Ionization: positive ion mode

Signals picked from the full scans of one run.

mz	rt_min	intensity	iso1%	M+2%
370.295	5.48	9.5e3	-	-
198.938	5.49	5.8e3	-	-
302.305	5.50	3.9e4	20	-
272.936	5.50	7.8e3	-	-
337.234	5.50	6.5e3	-	-
468.309	5.50	1.3e4	21	-
236.999	5.50	5.7e3	-	-
279.096	5.51	5.4e4	14	-
88.952	5.51	2.2e4	-	-
241.981	5.51	1.9e4	-	-
188.920	5.51	1.4e4	-	-
273.955	5.51	5.4e3	-	-
214.090	5.52	4.9e4	-	-
158.027	5.52	3.0e4	-	-
167.013	5.52	1.8e4	-	-
239.966	5.52	9.3e3	-	-
457.230	5.52	7.6e3	28	-
539.207	5.52	1.3e4	25	-
318.299	5.53	1.9e4	-	-
531.266	5.54	6.2e3	-	-
357.277	5.54	6.6e3	-	-
272.200	5.55	1.6e4	15	-
459.376	5.55	7.5e3	29	-
198.941	5.56	6.1e3	-	-
288.197	5.57	1.5e4	17	-
399.769	5.58	5.1e3	-	-
455.382	5.59	9.0e3	31	-
426.260	5.60	9.3e3	25	-
272.933	5.60	8.4e3	-	-
382.316	5.62	1.4e4	22	-
175.133	5.62	6.8e3	-	-
149.061	5.62	7.1e3	-	-
104.107	5.63	3.9e4	6	-
253.633	5.63	3.9e4	24	-
490.288	5.63	1.6e4	21	-
552.259	5.63	9.2e3	-	-
262.637	5.63	6.8e3	-	-
321.130	5.63	5.5e3	-	-
468.529	5.63	5.1e3	-	-
295.607	5.63	6.0e3	-	-
263.201	5.64	2.1e4	-	-
357.277	5.64	8.4e3	28	-
350.253	5.66	5.2e3	26	-
231.907	5.66	5.9e3	-	-
518.323	5.67	1.3e4	26	-
228.270	5.69	3.2e4	-	-
494.322	5.69	2.7e4	-	-
542.321	5.69	7.7e3	-	-
266.638	5.69	7.5e3	-	-
236.999	5.70	5.2e3	-	-
266.284	5.71	9.8e3	-	-
300.291	5.72	4.9e4	17	3
284.292	5.72	2.9e4	-	-
322.270	5.72	2.4e4	20	-
252.269	5.72	1.1e4	-	-
264.268	5.72	9.0e3	-	-
239.966	5.74	8.0e3	-	-
272.936	5.74	7.5e3	-	-
149.060	5.74	9.6e3	-	-
416.335	5.75	2.0e4	24	-
281.048	5.76	6.1e3	28	-
337.077	5.76	2.2e4	-	-
338.076	5.76	5.7e3	-	-
242.285	5.77	1.2e4	-	-
410.267	5.77	8.0e3	24	-
374.318	5.77	7.7e3	26	-
447.180	5.78	1.2e4	23	-
245.615	5.78	1.1e4	-	-
474.256	5.78	8.3e3	-	-
490.224	5.78	8.0e3	-	-
311.257	5.78	6.9e3	20	-
434.266	5.78	6.1e3	26	-
516.306	5.80	3.4e4	24	-
494.552	5.80	2.0e4	-	-
578.275	5.80	1.8e4	29	-
308.617	5.80	9.6e3	35	-
275.644	5.80	6.5e3	-	-
595.265	5.80	6.2e3	29	-
267.139	5.81	2.2e4	-	-
258.653	5.81	7.6e3	24	-
258.278	5.82	1.1e4	18	-
304.301	5.82	1.7e4	25	-
304.297	5.83	1.8e4	25	-
272.933	5.83	7.2e3	-	-
255.193	5.83	3.1e4	-	-
482.323	5.83	1.0e4	25	-
277.236	5.84	8.7e3	15	-
322.293	5.84	5.8e3	26	-
256.299	5.85	5.7e3	23	-
343.245	5.86	2.9e4	16	-
321.262	5.86	1.6e4	-	-
511.157	5.86	1.5e4	22	-
527.131	5.86	9.0e3	-	-
272.936	5.86	7.2e3	-	-
302.305	5.87	4.1e4	19	-
284.295	5.87	1.1e4	20	-
415.352	5.88	1.2e4	24	-
337.273	5.88	9.5e3	26	-
478.293	5.89	1.7e4	23	-
231.907	5.89	6.0e3	-	-
279.096	5.90	8.6e3	-	-
502.292	5.91	2.3e4	24	-
542.322	5.91	1.3e4	27	-
361.273	5.91	9.0e3	30	-
568.336	5.91	6.4e3	-	-
279.647	5.91	3.4e4	26	-
604.291	5.92	6.0e3	34	-
544.337	5.92	3.5e4	-	-
291.646	5.92	1.1e4	32	-
442.353	5.93	1.1e4	26	-
440.277	5.94	6.4e3	23	-
566.274	5.95	5.8e3	28	-
260.638	5.96	2.6e4	-	-
526.291	5.97	3.2e4	27	6
504.305	5.97	1.1e4	27	-
398.327	5.97	3.9e4	22	-
303.648	5.99	2.1e4	33	-
516.240	5.99	1.6e4	22	-
337.273	5.99	1.5e4	19	-
524.270	5.99	6.6e3	-	-
473.197	6.00	2.9e4	20	-
500.272	6.00	2.1e4	22	-
460.281	6.00	1.3e4	24	-
590.321	6.00	1.2e4	31	-
457.400	6.00	1.0e4	32	-
455.186	6.00	8.8e3	22	-
479.186	6.00	8.7e3	-	-
497.199	6.00	8.2e3	23	-
478.514	6.00	7.7e3	-	-
361.271	6.00	6.4e3	28	-
540.237	6.00	5.1e3	-	-
603.292	6.01	1.3e4	-	-
314.304	6.01	5.7e3	-	-
213.985	6.01	3.9e4	-	-
298.044	6.01	3.1e4	-	-
188.919	6.01	1.3e4	-	-
198.939	6.01	1.2e4	-	-
319.194	6.01	8.1e3	13	-
231.907	6.01	7.8e3	-	-
100.111	6.01	5.9e3	-	-
77.039	6.01	5.1e3	-	-
566.319	6.02	3.7e4	23	-
659.248	6.02	8.4e3	28	-
518.288	6.02	6.7e3	64	-
604.293	6.02	6.0e4	26	6
291.646	6.02	5.1e4	30	-
566.324	6.02	3.5e4	25	-
520.752	6.02	3.2e4	13	-
321.624	6.02	2.8e4	35	-
539.316	6.02	2.4e4	55	-
621.282	6.02	2.0e4	-	-
558.293	6.02	1.7e4	24	-
459.355	6.02	1.5e4	-	-
483.245	6.02	1.4e4	-	-
520.871	6.02	1.4e4	39	-
627.298	6.02	1.3e4	-	-
542.558	6.02	1.1e4	-	-
628.288	6.02	9.4e3	-	-
643.274	6.02	9.0e3	32	-
567.321	6.02	8.3e3	-	-
551.310	6.02	8.0e3	59	-
588.313	6.02	7.1e3	42	-
271.660	6.03	3.0e4	43	-
313.635	6.03	1.1e4	41	-
279.092	6.03	1.0e4	-	-
628.296	6.03	9.3e3	28	-
436.281	6.04	1.8e4	25	-
472.341	6.05	7.2e3	25	-
330.335	6.09	1.7e4	22	-
239.966	6.09	7.5e3	-	-
448.343	6.10	3.3e4	28	4
255.942	6.10	9.9e3	-	-
386.325	6.10	7.9e3	23	-
466.293	6.11	1.3e4	24	-
235.169	6.12	1.7e4	17	-
508.341	6.13	5.4e4	23	-
273.646	6.13	1.2e4	25	-
528.308	6.13	5.8e3	29	-
492.242	6.14	5.1e3	28	-
286.310	6.14	1.1e4	23	-
476.274	6.14	8.0e3	25	-
530.318	6.14	5.1e3	31	-
454.291	6.15	5.1e4	18	2
313.272	6.15	4.1e4	18	3
452.278	6.15	5.5e3	-	-
449.198	6.15	5.4e3	26	-
570.353	6.15	1.6e4	30	-
246.623	6.15	1.1e4	26	-
546.352	6.15	9.0e3	28	-
340.320	6.15	6.8e3	27	-
492.235	6.15	5.7e3	-	-
279.233	6.16	4.1e4	17	-
546.358	6.16	9.0e3	28	-
462.297	6.17	4.1e4	20	4
496.567	6.17	5.0e4	9	-
580.291	6.17	4.0e4	27	6
184.073	6.17	2.3e4	-	-
309.623	6.17	2.0e4	30	-
597.281	6.17	1.2e4	29	-
478.327	6.17	1.1e4	-	-
